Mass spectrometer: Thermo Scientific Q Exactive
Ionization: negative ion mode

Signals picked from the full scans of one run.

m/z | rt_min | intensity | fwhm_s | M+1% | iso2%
361.186 | 2.70 | 6.8e5 | 5 | 33 | -
448.328 | 2.70 | 5.1e5 | 3 | - | -
502.419 | 2.70 | 3.7e5 | 7 | - | -
819.582 | 2.70 | 2.2e5 | 2 | - | -
96.960 | 2.70 | 2.0e5 | 3 | - | -
104.458 | 2.70 | 1.6e5 | 6 | - | -
424.307 | 2.70 | 1.4e5 | 2 | - | -
326.187 | 2.70 | 1.3e5 | 1 | - | -
132.923 | 2.70 | 1.3e5 | 1 | - | -
420.248 | 2.70 | 1.3e5 | 3 | - | -
417.040 | 2.70 | 1.2e6 | 3 | - | -
404.300 | 2.70 | 6.1e5 | 3 | - | -
267.090 | 2.70 | 3.6e5 | 23 | - | -
477.371 | 2.70 | 2.5e5 | 3 | - | -
411.225 | 2.70 | 2.4e5 | 3 | - | -
393.528 | 2.70 | 2.3e5 | 2 | - | -
419.603 | 2.70 | 1.9e5 | 2 | - | -
99.926 | 2.70 | 1.5e5 | 7 | - | -
421.298 | 2.71 | 1.1e6 | 6 | - | -
437.238 | 2.71 | 1.1e6 | 5 | - | -
100.933 | 2.71 | 2.0e5 | 5 | - | -
385.330 | 2.71 | 1.9e5 | 2 | - | -
723.594 | 2.71 | 4.4e6 | 4 | 48 | 11
722.596 | 2.71 | 9.8e5 | 4 | - | -
419.055 | 2.71 | 2.2e5 | 2 | - | -
423.304 | 2.72 | 6.1e5 | 3 | - | -
447.357 | 2.72 | 5.9e5 | 6 | - | -
240.063 | 2.72 | 3.4e5 | 3 | - | -
405.311 | 2.72 | 3.0e5 | 2 | - | -
393.277 | 2.72 | 3.8e7 | 10 | 23 | 32
420.296 | 2.72 | 6.2e6 | 10 | - | -
143.107 | 2.72 | 1.4e6 | 5 | - | -
400.305 | 2.72 | 8.1e5 | 8 | 31 | -
412.217 | 2.72 | 3.8e5 | 2 | - | -
393.027 | 2.72 | 3.7e5 | 4 | - | -
265.147 | 2.72 | 3.6e5 | 6 | - | -
339.199 | 2.72 | 3.2e5 | 2 | - | -
445.352 | 2.73 | 1.2e7 | 7 | - | -
434.265 | 2.73 | 7.1e6 | 7 | 29 | 5
417.585 | 2.73 | 3.8e6 | 3 | 26 | -
410.222 | 2.73 | 1.2e6 | 5 | - | -
431.337 | 2.73 | 7.7e5 | 8 | - | -
95.952 | 2.73 | 7.4e5 | 18 | - | -
367.357 | 2.73 | 6.5e5 | 4 | - | -
436.242 | 2.73 | 5.3e5 | 3 | - | -
85.155 | 2.73 | 2.9e5 | 5 | - | -
311.295 | 2.73 | 5.1e6 | 6 | 24 | -
389.528 | 2.73 | 3.2e6 | 3 | 25 | -
283.411 | 2.73 | 1.1e6 | 3 | 18 | -
122.975 | 2.73 | 4.2e5 | 5 | - | -
421.331 | 2.73 | 3.8e5 | 4 | - | -
297.280 | 2.73 | 3.3e5 | 5 | - | -
217.042 | 2.74 | 4.5e5 | 4 | - | -
80.916 | 2.74 | 4.5e5 | 6 | - | -
374.244 | 2.74 | 9.4e6 | 6 | 23 | -
239.059 | 2.74 | 7.5e6 | 16 | - | -
417.050 | 2.74 | 7.4e6 | 5 | 25 | -
695.563 | 2.74 | 6.9e6 | 9 | 45 | 12
446.355 | 2.74 | 3.2e6 | 7 | - | -
716.611 | 2.74 | 2.6e6 | 5 | - | -
401.291 | 2.74 | 2.0e6 | 6 | - | -
694.565 | 2.74 | 1.9e6 | 8 | - | -
339.327 | 2.74 | 7.9e5 | 4 | - | -
241.056 | 2.74 | 7.8e5 | 16 | - | -
683.582 | 2.74 | 5.3e5 | 3 | - | -
224.027 | 2.74 | 5.2e5 | 13 | - | -
417.321 | 2.75 | 9.4e8 | 8 | 25 | 4
403.305 | 2.75 | 1.0e7 | 9 | - | -
372.274 | 2.75 | 1.1e6 | 8 | 31 | -
311.168 | 2.75 | 8.8e5 | 7 | - | -
641.572 | 2.75 | 7.5e5 | 2 | - | -
655.550 | 2.75 | 5.4e5 | 6 | - | -
357.301 | 2.75 | 7.8e6 | 6 | 23 | -
415.306 | 2.75 | 6.1e5 | 6 | - | -
375.311 | 2.75 | 3.9e5 | 4 | - | -
283.264 | 2.76 | 3.0e8 | 6 | 19 | 2
389.047 | 2.76 | 1.0e7 | 4 | 25 | 4
715.607 | 2.76 | 4.8e6 | 5 | - | -
255.104 | 2.76 | 1.5e6 | 3 | 13 | -
240.058 | 2.76 | 1.0e6 | 16 | - | -
100.737 | 2.76 | 9.8e5 | 6 | - | -
325.183 | 2.76 | 9.1e5 | 5 | - | -
613.539 | 2.76 | 7.5e5 | 6 | - | -
402.293 | 2.76 | 7.4e5 | 5 | - | -
255.359 | 2.76 | 4.8e5 | 3 | - | -
376.251 | 2.76 | 4.1e5 | 5 | - | -
100.869 | 2.76 | 2.0e5 | 6 | - | -
100.856 | 2.76 | 1.8e5 | 7 | - | -
404.310 | 2.76 | 2.3e6 | 7 | - | -
688.580 | 2.76 | 1.5e6 | 6 | - | -
717.614 | 2.76 | 8.8e5 | 3 | - | -
297.153 | 2.76 | 2.5e5 | 4 | - | -
343.284 | 2.76 | 2.2e5 | 3 | - | -
137.986 | 2.76 | 1.7e5 | 5 | - | -
75.008 | 2.77 | 5.1e5 | 2 | - | -
417.596 | 2.77 | 5.7e6 | 5 | - | -
269.248 | 2.77 | 1.6e6 | 5 | - | -
687.577 | 2.78 | 4.3e6 | 5 | - | -
315.253 | 2.78 | 6.5e5 | 5 | - | -
82.497 | 2.78 | 2.5e5 | 5 | - | -
389.537 | 2.78 | 1.1e7 | 5 | 24 | 4
225.025 | 2.78 | 4.6e5 | 6 | - | -
389.290 | 2.79 | 1.3e9 | 8 | 23 | 4
255.232 | 2.79 | 1.8e8 | 6 | 17 | 1
375.275 | 2.79 | 7.6e6 | 10 | 19 | -
329.269 | 2.79 | 4.2e6 | 7 | 24 | -
417.041 | 2.79 | 3.3e6 | 3 | 22 | -
373.258 | 2.79 | 1.1e6 | 7 | - | -
297.047 | 2.79 | 7.9e5 | 6 | - | -
585.508 | 2.79 | 5.3e5 | 4 | - | -
376.269 | 2.79 | 5.1e5 | 9 | - | -
78.918 | 2.79 | 5.0e5 | 5 | - | -
100.933 | 2.79 | 2.2e5 | 7 | - | -
115.920 | 2.79 | 1.3e6 | 16 | - | -
283.107 | 2.79 | 1.3e6 | 3 | 19 | -
614.544 | 2.79 | 3.6e5 | 4 | - | -
389.038 | 2.80 | 6.5e6 | 3 | 23 | -
129.092 | 2.80 | 3.8e5 | 9 | - | -
281.248 | 2.80 | 3.5e5 | 4 | - | -
77.934 | 2.80 | 1.8e5 | 5 | - | -
365.246 | 2.80 | 2.1e7 | 9 | 22 | 33
392.298 | 2.80 | 5.2e6 | 8 | - | -
371.280 | 2.80 | 2.4e6 | 5 | - | -
183.066 | 2.80 | 1.3e6 | 6 | - | -
689.583 | 2.80 | 5.5e5 | 4 | - | -
373.278 | 2.80 | 3.2e5 | 5 | - | -
361.477 | 2.80 | 1.8e5 | 2 | - | -
361.259 | 2.81 | 2.8e7 | 6 | 21 | 3
667.531 | 2.81 | 9.1e6 | 7 | 41 | 12
431.300 | 2.81 | 8.8e6 | 5 | 28 | -
666.534 | 2.81 | 2.3e6 | 6 | - | -
659.545 | 2.81 | 2.1e6 | 5 | 50 | -
227.201 | 2.81 | 1.4e6 | 6 | - | -
110.975 | 2.81 | 8.6e5 | 16 | - | -
771.503 | 2.81 | 6.4e5 | 2 | - | -
141.016 | 2.81 | 4.9e5 | 5 | - | -
139.076 | 2.81 | 1.9e5 | 2 | - | -
297.243 | 2.82 | 3.0e6 | 4 | 23 | -
461.346 | 2.82 | 1.2e6 | 4 | - | -
279.123 | 2.82 | 1.1e6 | 5 | - | -
639.500 | 2.82 | 5.9e5 | 3 | - | -
414.200 | 2.82 | 5.2e5 | 5 | - | -
359.206 | 2.82 | 3.5e5 | 3 | - | -
401.327 | 2.82 | 2.9e5 | 3 | - | -
116.928 | 2.82 | 1.3e6 | 11 | - | -
407.256 | 2.82 | 1.2e6 | 5 | 34 | -
397.280 | 2.82 | 3.3e5 | 3 | - | -
97.450 | 2.83 | 3.2e5 | 8 | - | -
260.034 | 2.83 | 3.0e5 | 2 | - | -
269.212 | 2.83 | 2.8e5 | 6 | - | -
82.954 | 2.83 | 1.7e5 | 4 | - | -
473.217 | 2.83 | 1.9e7 | 6 | 28 | -
392.265 | 2.83 | 2.7e6 | 9 | - | -
126.905 | 2.84 | 2.2e6 | 30 | - | -
413.195 | 2.84 | 1.8e6 | 5 | - | -
333.228 | 2.84 | 1.0e6 | 5 | 25 | -
130.944 | 2.84 | 6.0e5 | 17 | - | -
112.955 | 2.84 | 3.6e5 | 8 | - | -
627.519 | 2.84 | 3.3e5 | 3 | - | -
464.321 | 2.84 | 2.6e5 | 2 | - | -
145.050 | 2.84 | 2.6e5 | 4 | - | -
772.505 | 2.84 | 2.5e5 | 5 | - | -
361.040 | 2.84 | 2.2e5 | 2 | - | -
434.276 | 2.84 | 1.8e5 | 3 | - | -
449.173 | 2.84 | 1.1e6 | 6 | 26 | 37
421.334 | 2.84 | 2.3e5 | 2 | - | -
280.127 | 2.84 | 1.3e5 | 3 | - | -
403.268 | 2.85 | 1.1e6 | 5 | 27 | -
743.471 | 2.85 | 3.4e5 | 3 | - | -
437.303 | 2.85 | 3.3e5 | 3 | - | -
251.201 | 2.85 | 2.3e5 | 2 | - | -
228.204 | 2.85 | 2.1e5 | 4 | - | -
255.361 | 2.85 | 6.2e5 | 4 | - | -
76.970 | 2.85 | 3.0e5 | 2 | - | -
361.185 | 2.85 | 1.4e5 | 4 | - | -
433.316 | 2.86 | 5.0e6 | 5 | - | -
373.296 | 2.86 | 9.4e5 | 4 | 23 | -
241.217 | 2.86 | 1.7e5 | 3 | - | -
379.224 | 2.86 | 1.5e5 | 3 | - | -
390.053 | 2.86 | 9.0e5 | 3 | - | -
299.259 | 2.86 | 8.1e5 | 5 | 24 | -
421.155 | 2.86 | 4.5e5 | 6 | - | -
410.277 | 2.86 | 3.8e5 | 3 | - | -
255.105 | 2.86 | 3.7e5 | 5 | - | -
283.115 | 2.86 | 3.0e5 | 2 | - | -
391.544 | 2.86 | 2.3e5 | 2 | - | -
405.310 | 2.86 | 2.2e5 | 2 | - | -
99.006 | 2.86 | 2.1e5 | 7 | - | -
91.040 | 2.86 | 1.9e5 | 2 | - | -
418.056 | 2.87 | 4.5e5 | 5 | - | -
371.112 | 2.87 | 3.9e5 | 3 | - | -
137.986 | 2.87 | 2.8e5 | 3 | - | -
149.009 | 2.87 | 4.7e5 | 1 | - | -
434.319 | 2.88 | 1.3e6 | 5 | 14 | -
390.535 | 2.88 | 8.9e5 | 1 | - | -
436.291 | 2.88 | 7.2e5 | 5 | - | -
418.592 | 2.88 | 4.2e5 | 6 | - | -
283.413 | 2.88 | 2.7e5 | 5 | - | -
389.053 | 2.88 | 2.0e6 | 5 | - | -
409.271 | 2.88 | 1.3e6 | 6 | - | -
445.200 | 2.88 | 6.7e5 | 5 | 28 | -
411.268 | 2.88 | 4.2e5 | 4 | - | -
448.173 | 2.88 | 2.7e5 | 4 | - | -
390.546 | 2.89 | 6.3e5 | 3 | 25 | -
100.004 | 2.89 | 4.3e5 | 15 | - | -
146.965 | 2.89 | 4.0e5 | 4 | - | -
385.178 | 2.89 | 1.7e5 | 4 | - | -
389.528 | 2.89 | 1.8e6 | 8 | - | -
389.545 | 2.89 | 1.4e6 | 3 | - | -
166.040 | 2.89 | 7.0e5 | 6 | - | -
154.947 | 2.89 | 2.0e5 | 3 | - | -
155.001 | 2.90 | 1.4e6 | 34 | - | -
149.009 | 2.90 | 9.0e5 | 2 | - | -
226.061 | 2.90 | 3.3e5 | 5 | 19 | -
112.985 | 2.90 | 1.9e5 | 3 | - | -
271.227 | 2.90 | 1.8e5 | 4 | - | -
367.010 | 2.90 | 1.7e5 | 5 | - | -
87.008 | 2.90 | 1.6e5 | 2 | - | -
150.009 | 2.90 | 1.5e5 | 2 | - | -
165.040 | 2.90 | 7.1e6 | 5 | 5 | 7
225.061 | 2.90 | 4.5e6 | 5 | 4 | 7
119.017 | 2.90 | 1.6e6 | 2 | - | -
373.045 | 2.90 | 7.7e5 | 8 | - | -
431.337 | 2.90 | 6.7e5 | 5 | - | -
135.971 | 2.90 | 3.7e5 | 8 | - | -
329.038 | 2.90 | 1.6e5 | 5 | - | -
392.032 | 2.91 | 2.6e5 | 2 | - | -
418.605 | 2.91 | 2.5e5 | 3 | - | -
470.242 | 2.91 | 1.5e5 | 4 | - | -
171.102 | 2.91 | 4.1e5 | 6 | - | -
491.358 | 2.92 | 2.1e6 | 5 | 34 | 7
417.057 | 2.92 | 9.9e5 | 9 | - | -
405.286 | 2.92 | 8.7e5 | 5 | 27 | -
115.076 | 2.92 | 7.2e5 | 6 | - | -
365.015 | 2.92 | 4.5e5 | 5 | - | -
374.045 | 2.92 | 2.5e5 | 10 | - | -
461.310 | 2.92 | 2.3e5 | 6 | - | -
352.212 | 2.92 | 2.2e5 | 6 | - | -
432.341 | 2.92 | 1.6e5 | 5 | - | -
79.957 | 2.92 | 1.6e5 | 4 | - | -
221.104 | 2.92 | 1.4e5 | 4 | - | -
494.333 | 2.92 | 5.6e5 | 3 | - | -
465.331 | 2.92 | 2.3e5 | 4 | - | -
466.301 | 2.93 | 7.5e5 | 4 | - | -
101.060 | 2.93 | 4.9e5 | 3 | - | -
97.066 | 2.93 | 1.9e5 | 5 | - | -
417.041 | 2.93 | 9.2e5 | 8 | - | -
390.041 | 2.93 | 4.2e5 | 5 | - | -
151.040 | 2.93 | 4.0e5 | 5 | - | -
338.011 | 2.94 | 5.4e5 | 5 | - | -
135.971 | 2.94 | 3.7e5 | 196 | - | -
429.195 | 2.94 | 2.9e5 | 7 | - | -
437.265 | 2.94 | 2.8e5 | 3 | - | -
301.059 | 2.94 | 1.4e5 | 3 | - | -
463.327 | 2.94 | 4.6e6 | 5 | 29 | -
467.314 | 2.94 | 1.2e6 | 4 | 34 | 29
241.039 | 2.94 | 5.8e5 | 5 | - | -
381.242 | 2.94 | 2.4e5 | 5 | - | -
368.013 | 2.94 | 1.6e5 | 3 | - | -
365.467 | 2.94 | 1.6e5 | 4 | - | -
457.226 | 2.94 | 1.4e5 | 5 | - | -
439.282 | 2.95 | 3.1e6 | 3 | 25 | 28
417.601 | 2.95 | 1.1e6 | 7 | - | -
144.045 | 2.95 | 3.8e5 | 9 | - | -
224.027 | 2.95 | 3.3e5 | 6 | - | -
283.050 | 2.95 | 2.8e5 | 3 | - | -
421.309 | 2.95 | 2.7e5 | 4 | - | -
159.066 | 2.95 | 2.6e5 | 9 | - | -
393.528 | 2.95 | 1.7e5 | 5 | - | -
412.217 | 2.95 | 1.7e5 | 2 | - | -
423.304 | 2.95 | 1.5e5 | 4 | - | -
451.305 | 2.95 | 1.5e5 | 3 | - | -
346.045 | 2.95 | 1.3e5 | 2 | - | -
417.585 | 2.95 | 1.0e6 | 7 | - | -
319.026 | 2.95 | 2.7e5 | 3 | - | -
167.037 | 2.95 | 2.6e5 | 2 | - | -
443.222 | 2.95 | 2.0e5 | 5 | - | -
393.027 | 2.95 | 2.0e5 | 4 | - | -
169.087 | 2.95 | 1.8e5 | 9 | - | -
469.219 | 2.95 | 1.7e5 | 3 | - | -
393.523 | 2.95 | 1.6e5 | 6 | - | -
243.179 | 2.95 | 1.4e5 | 5 | - | -
263.034 | 2.95 | 1.3e5 | 4 | - | -
261.055 | 2.96 | 2.5e5 | 5 | - | -
332.037 | 2.96 | 1.9e5 | 3 | - | -
94.925 | 2.96 | 1.8e5 | 2 | - | -
136.016 | 2.96 | 1.8e5 | 4 | - | -
321.023 | 2.96 | 1.4e5 | 2 | - | -
300.025 | 2.96 | 3.6e5 | 4 | - | -
134.894 | 2.96 | 3.0e5 | 15 | - | -
194.057 | 2.96 | 2.3e5 | 5 | - | -
405.311 | 2.96 | 1.7e5 | 5 | - | -
286.050 | 2.96 | 1.5e5 | 3 | - | -
126.905 | 2.97 | 1.9e6 | 305 | - | -
208.934 | 2.97 | 4.8e5 | 15 | - | -
225.025 | 2.97 | 2.6e5 | 6 | - | -
260.044 | 2.97 | 1.9e5 | 2 | - | -
155.071 | 2.97 | 1.5e5 | 5 | - | -
219.105 | 2.97 | 1.3e5 | 2 | - | -
259.039 | 2.97 | 1.3e5 | 3 | - | -
299.026 | 2.97 | 1.9e6 | 4 | - | -
224.067 | 2.97 | 1.3e6 | 3 | 10 | -
242.176 | 2.97 | 1.2e6 | 4 | - | -
258.055 | 2.97 | 6.0e5 | 3 | 10 | -
267.090 | 2.97 | 5.8e5 | 7 | - | -
301.023 | 2.97 | 3.1e5 | 3 | - | -
485.092 | 2.97 | 2.9e5 | 3 | - | -
92.928 | 2.97 | 2.6e5 | 3 | - | -
99.045 | 2.97 | 2.3e5 | 3 | - | -
688.580 | 2.97 | 2.3e5 | 4 | - | -
157.087 | 2.97 | 2.2e5 | 6 | - | -
135.045 | 2.97 | 1.9e5 | 21 | - | -
185.081 | 2.97 | 1.8e5 | 5 | - | -
660.549 | 2.97 | 1.7e5 | 3 | - | -
279.090 | 2.97 | 1.4e5 | 2 | - | -
139.076 | 2.97 | 1.3e5 | 2 | - | -
87.045 | 2.98 | 4.1e5 | 3 | - | -
215.014 | 2.98 | 3.5e5 | 6 | - | -
120.016 | 2.98 | 2.5e5 | 43 | - | -
301.005 | 2.98 | 2.2e5 | 4 | - | -
254.144 | 2.98 | 2.1e5 | 2 | - | -
146.024 | 2.98 | 2.0e5 | 315 | - | -
294.031 | 2.98 | 1.9e5 | 2 | - | -
180.077 | 2.98 | 1.9e5 | 3 | - | -
210.931 | 2.98 | 1.9e5 | 12 | - | -
358.304 | 2.98 | 1.8e5 | 4 | - | -
71.013 | 2.98 | 1.8e5 | 6 | - | -
96.960 | 2.98 | 1.6e5 | 11 | - | -
273.066 | 2.98 | 1.4e5 | 3 | - | -
255.140 | 2.98 | 7.4e5 | 3 | 13 | 8
265.074 | 2.98 | 7.4e5 | 14 | - | -
98.024 | 2.98 | 6.3e5 | 7 | - | -
224.165 | 2.98 | 3.6e5 | 10 | - | -
255.359 | 2.98 | 2.2e5 | 2 | - | -
269.248 | 2.98 | 2.0e5 | 6 | - | -
330.272 | 2.98 | 1.9e5 | 3 | - | -
113.060 | 2.98 | 1.6e5 | 3 | - | -
233.154 | 2.98 | 1.4e5 | 3 | - | -
225.007 | 2.99 | 7.0e5 | 4 | - | -
85.029 | 2.99 | 4.6e5 | 7 | - | -
166.062 | 2.99 | 2.6e5 | 6 | - | -
117.055 | 2.99 | 2.4e5 | 5 | - | -
167.020 | 2.99 | 2.0e5 | 4 | - | -
200.049 | 2.99 | 1.6e5 | 4 | - | -
470.242 | 2.99 | 1.4e5 | 4 | - | -
164.071 | 2.99 | 1.3e5 | 10 | - | -
255.365 | 2.99 | 2.9e5 | 5 | - | -
235.181 | 2.99 | 1.8e5 | 5 | - | -
171.066 | 2.99 | 1.3e5 | 6 | - | -
76.970 | 3.00 | 4.9e5 | 44 | - | -
75.008 | 3.00 | 4.6e5 | 5 | - | -
143.071 | 3.00 | 1.7e5 | 15 | - | -
101.060 | 3.00 | 4.3e5 | 4 | - | -
94.980 | 3.01 | 3.7e6 | 50 | - | -
129.055 | 3.01 | 2.1e5 | 87 | - | -
215.092 | 3.01 | 1.4e5 | 8 | - | -
96.977 | 3.02 | 1.3e5 | 43 | - | -
119.017 | 3.02 | 3.9e6 | 44 | - | -
389.528 | 3.02 | 4.7e5 | 2 | - | -
250.981 | 3.02 | 2.8e5 | 18 | - | -
115.040 | 3.03 | 4.7e5 | 15 | 4 | -
138.019 | 3.03 | 5.4e5 | 65 | 8 | -
154.947 | 3.03 | 4.8e5 | 42 | - | -
108.996 | 3.03 | 4.1e5 | 6 | - | -
95.980 | 3.03 | 2.2e5 | 42 | - | -
137.035 | 3.03 | 1.3e5 | 15 | - | -
278.000 | 3.04 | 2.2e5 | 23 | - | -
166.983 | 3.04 | 1.7e5 | 23 | - | -
99.006 | 3.04 | 3.8e5 | 6 | - | -
116.071 | 3.04 | 3.4e5 | 6 | - | -
93.034 | 3.04 | 1.4e5 | 13 | - | -
389.037 | 3.05 | 4.4e5 | 5 | - | -
95.025 | 3.06 | 5.6e5 | 29 | - | -
172.957 | 3.07 | 8.5e5 | 42 | - | -
99.006 | 3.07 | 4.0e5 | 2 | - | -
235.953 | 3.07 | 2.0e5 | 29 | - | -
105.989 | 3.07 | 1.8e5 | 14 | - | -
134.047 | 3.07 | 8.5e5 | 42 | - | -
120.020 | 3.07 | 1.5e5 | 42 | - | -
115.003 | 3.07 | 1.3e5 | 6 | - | -
196.994 | 3.08 | 6.0e5 | 41 | 4 | 8
75.008 | 3.08 | 5.8e5 | 34 | - | -
389.051 | 3.08 | 4.2e5 | 2 | - | -
116.071 | 3.08 | 3.9e5 | 4 | - | -
73.029 | 3.08 | 9.1e5 | 44 | - | -
169.017 | 3.09 | 1.7e5 | 42 | - | -
246.981 | 3.09 | 1.3e5 | 22 | - | -
179.038 | 3.10 | 1.5e6 | 44 | - | -
146.966 | 3.10 | 1.1e6 | 78 | - | -
389.530 | 3.10 | 3.4e5 | 2 | 22 | -
417.587 | 3.10 | 1.9e5 | 2 | - | -
112.985 | 3.10 | 1.6e5 | 277 | - | -
98.024 | 3.11 | 3.4e5 | 18 | - | -
130.087 | 3.11 | 7.8e5 | 30 | - | -
119.947 | 3.11 | 1.8e5 | 61 | - | -
389.541 | 3.12 | 3.3e5 | 2 | 22 | -
417.599 | 3.12 | 1.9e5 | 4 | 24 | -
204.970 | 3.12 | 1.8e5 | 28 | - | -
173.004 | 3.12 | 1.6e5 | 20 | - | -
181.009 | 3.12 | 2.6e5 | 29 | - | -
